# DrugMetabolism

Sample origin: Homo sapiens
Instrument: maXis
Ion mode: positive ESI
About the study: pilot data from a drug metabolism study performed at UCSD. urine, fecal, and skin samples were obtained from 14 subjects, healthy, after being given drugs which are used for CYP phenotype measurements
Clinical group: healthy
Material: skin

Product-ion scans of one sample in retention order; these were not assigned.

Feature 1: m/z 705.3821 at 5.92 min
133.079 6
137.103 5
167.087 4
175.131 6
233.170 5
291.211 5
365.135 80
366.137 23
585.447 6
625.483 4
701.467 7
702.536 7
703.498 11
705.383 100

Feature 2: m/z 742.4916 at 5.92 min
117.087 9
175.128 18
186.124 14
233.177 9
429.373 10
563.406 10
621.419 9
647.485 10
719.489 9
738.557 10
739.518 13
739.570 52
740.572 16
742.497 100

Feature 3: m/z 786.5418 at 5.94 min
99.074 6
117.088 14
175.136 5
273.184 5
291.218 5
365.134 25
471.305 6
691.489 5
692.496 5
783.542 46
783.873 48
784.206 31
784.545 28
786.540 100

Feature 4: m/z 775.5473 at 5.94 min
115.071 50
117.086 72
157.101 52
157.118 57
175.131 97
186.120 100
215.142 51
233.171 43
244.166 94
273.187 72
302.209 42
447.295 39
467.307 39
563.380 44

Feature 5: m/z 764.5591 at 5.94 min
87.038 18
99.075 26
108.080 56
115.070 31
117.086 75
137.103 39
157.117 17
166.124 24
175.131 100
204.152 23
233.172 77
262.194 17
291.214 42
349.262 18

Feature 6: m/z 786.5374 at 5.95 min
87.035 3
117.084 4
166.122 3
175.131 5
365.136 18
563.363 4
691.500 4
783.538 11
783.594 9
783.876 23
784.058 4
784.211 16
784.549 12
786.537 100

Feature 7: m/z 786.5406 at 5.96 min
157.101 3
175.131 3
244.165 3
365.135 6
447.287 3
621.416 2
783.534 8
783.594 6
783.873 14
784.067 4
784.208 7
784.547 9
784.603 5
786.538 100

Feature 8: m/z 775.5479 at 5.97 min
117.086 62
157.099 38
175.130 62
186.121 100
215.144 92
233.174 39
244.166 64
273.184 88
302.206 42
389.249 59
447.293 55
505.333 47
563.376 42
621.417 51

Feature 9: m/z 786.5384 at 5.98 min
115.071 1
291.213 2
302.206 2
365.139 4
445.222 1
621.417 2
783.539 5
783.593 7
783.872 9
784.060 6
784.204 7
784.555 6
784.867 2
786.537 100

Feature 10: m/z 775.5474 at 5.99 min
99.074 33
101.091 28
117.086 63
175.130 49
186.122 100
215.143 91
233.173 32
244.164 78
273.186 60
302.205 55
302.710 31
389.254 39
447.293 33
563.375 37

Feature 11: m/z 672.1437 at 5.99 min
99.076 43
108.081 60
137.104 69
175.129 100
177.119 42
186.123 37
195.145 38
215.147 73
233.169 43
235.158 39
291.220 45
389.247 41
423.371 86
447.293 74

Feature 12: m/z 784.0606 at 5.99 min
101.088 43
108.080 31
115.068 58
117.087 74
157.098 40
157.115 33
206.140 35
365.134 96
621.422 48
679.467 38
737.498 31
781.554 34
781.643 34
784.067 100
